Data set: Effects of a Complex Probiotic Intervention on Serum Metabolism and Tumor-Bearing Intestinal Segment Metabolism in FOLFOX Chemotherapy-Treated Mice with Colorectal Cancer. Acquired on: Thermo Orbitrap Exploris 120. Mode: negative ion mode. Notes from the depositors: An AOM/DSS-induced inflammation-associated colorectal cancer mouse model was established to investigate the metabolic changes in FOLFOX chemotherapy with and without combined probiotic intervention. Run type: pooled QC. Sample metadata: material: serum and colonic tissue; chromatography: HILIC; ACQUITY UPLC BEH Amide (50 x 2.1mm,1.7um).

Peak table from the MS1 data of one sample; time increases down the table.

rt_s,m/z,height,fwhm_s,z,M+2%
175,464.106,1.3e5,5,-,-
175,99.045,1.3e5,10,-,-
175,357.109,1.0e5,3,-,-
175,173.081,9.1e4,3,-,-
175,435.295,8.7e4,9,-,-
175,349.124,7.8e4,3,-,-
175,158.045,7.7e4,5,-,-
175,81.034,6.9e4,3,-,-
175,284.043,6.7e4,9,-,-
175,142.014,6.5e4,9,-,-
175,261.046,6.4e4,3,-,-
176,359.118,8.8e5,3,-,-
176,326.108,8.8e5,3,-,-
176,546.171,8.7e5,4,-,-
176,206.010,6.9e5,3,-,-
176,139.026,6.9e5,4,-,-
176,221.066,6.7e5,11,1,-
176,695.174,4.4e5,2,-,-
176,226.082,3.2e5,11,-,-
176,105.019,3.1e5,6,-,-
176,116.035,2.9e5,3,-,-
176,103.003,2.8e5,11,-,-
176,115.040,2.4e5,3,-,-
176,97.029,2.4e5,11,-,-
176,172.061,2.2e5,7,-,-
176,268.066,2.2e5,4,-,-
176,173.056,2.1e5,9,-,-
176,75.008,2.0e5,6,-,-
176,363.998,1.9e5,3,-,-
176,255.071,1.6e5,5,-,-
176,473.237,1.6e5,3,-,-
176,309.063,1.5e5,4,-,-
176,215.018,1.4e5,3,-,-
176,195.050,1.4e5,11,-,-
176,202.071,1.3e5,9,-,-
176,288.973,1.2e5,6,-,-
176,257.238,1.1e5,61,-,-
176,267.082,1.0e5,2,-,-
176,514.100,9.4e4,3,-,-
176,163.024,7.6e4,11,-,-
176,72.993,5.9e4,4,-,-
176,112.015,5.1e4,6,-,-
177,326.144,2.2e5,2,-,-
177,269.248,2.1e5,67,1,-
177,299.005,2.0e5,3,-,-
177,283.029,1.6e5,5,-,-
177,417.320,1.1e5,17,-,-
177,199.010,1.0e5,5,-,-
177,96.020,1.0e5,4,-,-
177,291.026,8.2e4,3,-,-
177,328.235,7.9e4,29,-,-
177,225.112,6.5e4,2,-,-
177,171.040,5.7e4,3,-,-
177,208.984,7.6e5,3,-,-
177,119.976,2.2e5,7,-,-
177,302.072,1.8e5,6,-,-
177,427.125,1.3e5,9,-,-
177,331.082,7.4e4,7,-,-
177,402.088,5.0e4,3,-,-
177,219.006,4.6e4,5,-,-
178,213.012,9.8e5,3,-,-
178,325.087,3.1e5,5,-,-
178,245.113,2.9e5,3,-,-
178,102.056,2.9e5,4,-,-
178,210.038,2.6e5,3,-,-
178,407.130,2.3e5,3,-,-
178,261.028,2.0e5,3,-,-
178,323.134,1.7e5,3,-,-
178,314.064,1.6e5,5,-,-
178,216.062,1.1e5,3,-,-
178,365.088,1.1e5,3,-,-
178,134.865,1.1e5,7,-,-
178,398.122,7.6e4,4,-,-
178,157.025,6.3e4,3,-,-
178,425.123,5.7e4,3,-,-
178,426.128,5.3e4,7,-,-
178,466.136,5.0e4,3,-,-
178,330.030,4.5e4,3,-,-
178,90.009,4.1e4,3,-,-
178,106.041,3.7e4,3,-,-
178,118.992,3.5e4,3,-,-
179,341.083,1.5e6,4,1,-
179,274.060,3.3e5,3,-,-
179,217.082,1.6e5,3,-,-
179,258.082,1.2e5,3,-,-
179,204.087,1.0e5,9,-,-
179,125.900,9.0e4,9,-,-
179,224.958,8.8e4,4,-,-
179,145.061,6.2e4,3,-,-
179,117.068,5.6e4,3,-,-
179,293.068,5.1e4,3,-,-
179,316.060,4.3e4,3,-,-
179,248.972,3.6e4,4,-,-
179,112.988,2.6e4,3,-,-
179,199.037,1.4e6,3,-,-
179,260.023,2.0e5,3,-,-
179,378.240,8.1e4,11,-,-
179,192.033,6.5e4,4,-,-
179,335.078,6.5e4,4,-,-
180,766.925,8.9e5,3,2,-
180,736.914,7.3e5,3,2,-
180,328.106,5.0e5,3,-,-
180,735.907,4.1e5,3,2,-
180,766.419,3.3e5,2,-,-
180,162.939,2.2e5,3,-,-
181,180.066,8.2e5,3,1,-
181,255.071,4.5e5,3,-,-
181,739.938,1.3e5,3,-,-
181,154.036,8.6e4,5,-,-
181,146.024,3.3e4,9,-,-
181,271.106,1.2e6,4,1,-
181,119.035,1.2e6,7,-,-
181,278.087,1.2e6,5,1,-
181,253.092,1.1e6,4,-,-
181,528.277,7.8e5,3,-,-
181,244.058,7.3e5,4,-,-
181,148.043,5.2e5,6,-,-
181,313.113,3.9e5,4,-,-
181,217.022,3.6e5,5,-,-
181,177.040,3.1e5,5,-,-
181,278.043,2.9e5,4,-,-
181,223.081,2.6e5,3,-,-
181,218.021,2.6e5,4,-,-
181,188.082,2.4e5,5,-,-
181,303.077,2.2e5,5,-,-
181,189.066,2.2e5,7,-,-
181,244.082,1.4e5,3,-,-
181,200.032,1.2e5,4,-,-
181,237.061,8.9e4,4,-,-
181,159.029,8.6e4,5,-,-
181,140.035,8.2e4,5,-,-
181,207.050,7.5e4,5,-,-
181,563.945,5.5e4,3,-,-
181,122.024,5.3e4,9,-,-
181,203.093,4.6e4,5,-,-
181,145.098,3.9e4,11,-,-
182,410.001,9.1e5,3,1,22
182,605.956,3.6e5,3,-,-
182,312.024,3.5e5,3,-,-
182,337.053,2.6e5,4,-,-
182,198.074,2.5e5,4,-,-
182,314.979,2.1e5,5,-,-
182,299.001,1.4e5,4,-,-
182,352.212,1.4e5,4,-,-
182,742.774,1.3e5,5,-,-
182,265.074,1.2e5,5,-,-
182,221.983,1.2e5,3,-,-
182,221.154,1.1e5,5,-,-
182,510.883,1.0e5,3,-,-
182,396.979,1.0e5,5,-,-
182,698.899,1.0e5,2,-,-
182,495.303,9.9e4,3,-,-
182,379.224,8.9e4,5,-,-
182,465.968,8.4e4,4,-,-
182,277.032,8.3e4,4,-,-
182,467.059,8.0e4,4,-,-
182,210.962,7.5e4,3,-,-
182,824.720,6.5e4,5,-,-
182,315.998,6.4e4,3,-,-
182,707.773,5.9e4,4,-,-
182,505.133,5.5e4,3,-,-
182,924.691,5.5e4,3,-,-
182,953.710,5.5e4,3,-,-
182,413.975,5.1e4,3,-,-
182,168.990,4.8e4,3,-,-
182,380.256,4.7e4,10,-,-
182,672.794,3.8e4,3,-,-
182,165.040,3.8e4,12,-,-
182,216.027,3.5e4,5,-,-
182,509.862,3.3e4,7,-,-
183,506.887,2.0e6,3,1,34
183,686.809,1.5e6,3,1,45
183,310.933,1.5e6,4,1,19
183,187.001,1.4e6,4,1,8
183,505.962,1.1e6,3,-,-
183,588.832,1.1e6,4,1,44
183,407.986,1.1e6,3,-,-
183,784.785,8.5e5,3,1,61
183,744.850,8.4e5,3,-,-
183,507.978,8.1e5,3,1,31
183,392.879,8.0e5,5,1,31
183,142.975,6.2e5,4,-,-
183,490.855,6.2e5,5,1,35
183,246.020,6.0e5,3,-,-
183,434.946,5.5e5,3,-,-
183,603.939,5.4e5,2,-,-
183,604.863,5.4e5,4,1,47
183,114.980,5.1e5,5,-,-
183,159.965,4.8e5,4,-,-
183,882.762,4.6e5,3,-,-
183,336.970,4.3e5,3,-,-
183,746.851,4.2e5,3,-,-
183,128.071,3.9e5,3,-,-
183,454.917,3.9e5,3,-,-
183,842.826,3.7e5,3,-,-
183,226.048,3.6e5,3,-,-
183,310.009,3.4e5,3,-,-
183,884.757,3.3e5,3,-,-
183,158.969,3.2e5,5,-,-
183,532.923,3.0e5,3,-,-
183,684.884,2.8e5,3,-,-
183,552.896,2.6e5,3,-,-
183,228.063,2.4e5,3,-,-
183,980.738,2.3e5,3,-,-
183,436.905,2.3e5,3,-,-
183,982.729,2.3e5,3,-,-
183,510.932,2.2e5,4,-,-
183,412.955,2.2e5,5,1,-
183,650.850,2.2e5,4,-,-
183,409.984,2.1e5,2,-,-
183,353.208,2.1e5,4,1,-
183,238.993,2.0e5,4,-,-
183,137.996,1.9e5,5,-,-
183,212.956,1.9e5,5,-,-
183,356.939,1.8e5,3,-,-
183,391.151,1.7e5,4,-,-
183,630.900,1.7e5,3,-,-
183,196.058,1.6e5,4,-,-
183,534.882,1.6e5,3,-,-
183,338.928,1.5e5,3,-,-
183,690.810,1.5e5,3,-,-
183,741.851,1.5e5,3,-,-
183,99.008,1.4e5,5,-,-
183,172.985,1.4e5,4,-,-
183,463.952,1.4e5,3,-,-
183,436.944,1.4e5,3,-,-
183,382.954,1.3e5,3,-,-
183,452.900,1.3e5,3,-,-
183,534.921,1.3e5,3,-,-
183,453.896,1.3e5,3,-,-
183,608.909,1.2e5,3,-,-
183,494.955,1.2e5,4,-,-
183,736.794,1.1e5,3,-,-
183,840.751,1.1e5,4,-,-
183,1080.703,1.1e5,3,-,-
183,441.973,1.1e5,3,-,-
183,377.209,1.1e5,5,-,-
183,984.720,1.1e5,3,-,-
183,209.066,1.1e5,4,-,-
183,392.936,1.1e5,4,-,-
183,904.719,1.0e5,3,-,-
183,201.016,1.0e5,3,-,-
183,97.977,9.9e4,3,-,-
183,132.946,9.5e4,3,-,-
183,199.001,8.7e4,3,-,-
183,539.950,8.5e4,3,-,-
183,552.873,8.2e4,4,-,-
183,435.030,8.1e4,3,-,-
183,592.829,7.8e4,3,-,-
183,839.828,7.6e4,3,-,-
183,171.006,7.3e4,4,-,-
183,365.975,6.8e4,3,-,-
183,171.027,6.6e4,6,-,-
183,842.750,6.5e4,3,-,-
183,202.938,6.0e4,4,-,-
183,287.051,6.0e4,3,-,-
183,643.874,5.9e4,3,-,-
183,103.956,5.2e4,5,-,-
183,768.812,5.2e4,5,-,-
183,243.074,4.7e4,3,-,-
183,246.980,4.2e4,12,-,-
183,144.973,3.8e4,3,-,-
183,494.852,3.5e4,5,-,-
183,294.118,7.2e5,4,1,-
183,294.902,5.9e5,5,-,-
183,267.074,5.7e5,3,-,-
183,242.043,4.5e5,3,-,-
183,221.030,4.0e5,4,-,-
183,119.016,3.7e5,4,-,-
183,714.894,3.4e5,3,2,-
183,215.007,2.9e5,3,-,-
183,238.092,2.4e5,4,-,-
183,249.025,2.1e5,4,-,-
183,648.849,2.0e5,5,1,-
183,179.038,1.9e5,5,-,-
183,550.874,1.4e5,5,-,-
183,262.092,1.4e5,5,-,-
183,296.900,1.4e5,5,-,-
183,644.798,1.2e5,6,-,-
183,147.946,1.1e5,5,-,-
183,381.240,1.1e5,5,-,-
183,267.089,1.0e5,4,-,-
183,788.763,1.0e5,4,-,-
183,235.121,9.7e4,4,-,-
183,490.913,9.1e4,5,-,-
183,670.835,8.9e4,5,-,-
183,922.698,7.7e4,3,-,-
183,149.944,6.6e4,5,-,-
183,572.858,6.4e4,10,-,-
183,223.027,5.6e4,8,-,-
183,110.024,5.2e4,8,-,-
183,689.782,4.8e4,9,-,-
183,117.055,4.1e4,10,-,-
184,260.077,4.1e5,5,-,-
184,189.975,1.7e5,5,-,-
184,217.011,1.6e5,6,-,-
184,137.024,7.4e4,7,-,-
184,447.921,6.7e4,3,-,-
184,154.061,6.5e4,6,-,-
184,726.745,6.0e4,7,-,-
185,283.067,6.1e5,3,-,-
185,350.868,1.8e5,9,-,-
185,277.073,1.0e5,2,-,-
185,299.098,1.0e5,3,-,-
185,154.036,9.9e4,5,-,-
185,252.892,8.5e4,9,-,-
185,199.969,3.4e4,3,-,-
185,199.170,2.8e4,6,-,-
185,116.035,2.0e5,4,1,-
185,135.029,1.3e5,11,-,-
185,448.845,1.3e5,7,-,-
185,546.822,9.3e4,9,-,-
185,628.767,5.1e4,5,-,-
185,450.844,5.0e4,5,-,-
185,115.003,4.9e4,5,-,-
185,117.954,4.9e4,5,-,-
185,548.821,4.5e4,8,-,-
185,352.866,4.3e4,9,-,-
185,160.061,3.9e4,3,-,-
185,395.853,3.6e4,6,-,-
185,195.050,3.3e4,9,-,-
185,248.972,3.0e4,12,-,-
185,139.026,2.8e4,5,-,-
185,236.970,2.8e4,6,-,-
185,299.259,2.7e4,9,-,-
185,155.021,2.6e4,2,-,-
185,311.295,2.6e4,5,-,-
185,249.062,2.5e4,9,-,-
185,298.246,2.4e4,9,-,-
186,187.072,6.8e5,3,-,-
186,530.791,6.5e4,5,-,-
186,432.814,5.9e4,5,-,-
186,139.051,5.8e4,2,-,-
186,103.003,4.9e4,12,-,-
186,591.808,4.0e4,10,1,-
186,134.865,3.9e4,7,-,-
186,162.982,3.7e4,9,-,-
186,688.786,3.6e4,3,-,-
186,336.835,3.4e4,5,-,-
186,94.980,3.1e4,7,-,-
186,161.944,3.0e4,4,-,-
186,434.812,2.8e4,5,-,-
186,238.858,2.6e4,5,-,-
186,301.216,2.4e4,8,-,-
187,116.035,4.9e5,4,1,-
187,296.098,9.8e4,5,-,-
187,334.837,9.5e4,5,-,-
187,215.128,2.3e4,3,-,-
188,162.939,5.2e5,8,-,-
188,236.860,1.2e5,6,-,-
188,376.905,5.8e4,11,-,-
188,474.882,5.3e4,10,-,-
188,158.045,5.1e4,6,-,-
188,216.987,5.0e4,5,-,-
188,530.848,4.3e4,6,-,-
188,164.937,4.3e4,8,-,-
188,133.014,4.1e4,12,-,-
188,432.871,3.5e4,9,-,-
188,353.843,2.8e4,6,-,-
188,612.794,2.7e4,6,-,-
188,628.824,2.4e4,5,-,-
188,451.820,2.4e4,4,-,-
189,196.072,5.1e5,2,-,-
189,334.895,4.4e4,10,-,-
189,495.267,3.5e4,5,-,-
189,493.830,3.4e4,6,-,-
189,217.029,2.9e4,8,-,-
189,575.833,2.8e4,7,-,-
189,178.035,2.5e4,8,-,-
189,278.928,4.4e4,11,-,-
189,314.064,2.6e4,8,-,-
189,318.863,2.5e4,9,-,-
190,242.051,3.4e5,8,1,-
190,325.088,4.9e4,6,-,-
190,253.056,4.6e4,6,-,-
190,413.167,4.5e4,3,-,-
190,163.061,3.2e4,8,-,-
190,236.918,2.6e4,9,-,-
191,341.083,3.7e5,6,1,3
191,88.040,3.4e5,3,-,-
191,173.056,2.2e5,3,-,-
191,131.046,2.1e5,3,-,-
191,398.123,2.2e4,6,-,-
192,102.056,1.1e5,4,-,-
192,225.076,4.7e4,2,-,-
193,213.113,4.7e4,3,-,-
193,243.123,3.5e4,3,-,-
193,379.880,2.6e4,9,-,-
193,556.885,2.5e4,9,-,-
193,271.155,2.5e4,3,-,-
194,199.097,1.4e5,3,-,-
194,458.908,3.5e4,8,-,-
195,201.113,1.2e5,3,-,-
195,165.019,5.0e4,11,-,-
196,524.938,3.7e4,2,-,-
198,803.959,1.9e6,3,-,-
198,680.955,1.7e6,3,-,-
198,455.012,1.6e6,7,-,-
198,127.001,1.3e6,9,-,-
198,291.006,9.8e5,7,-,-
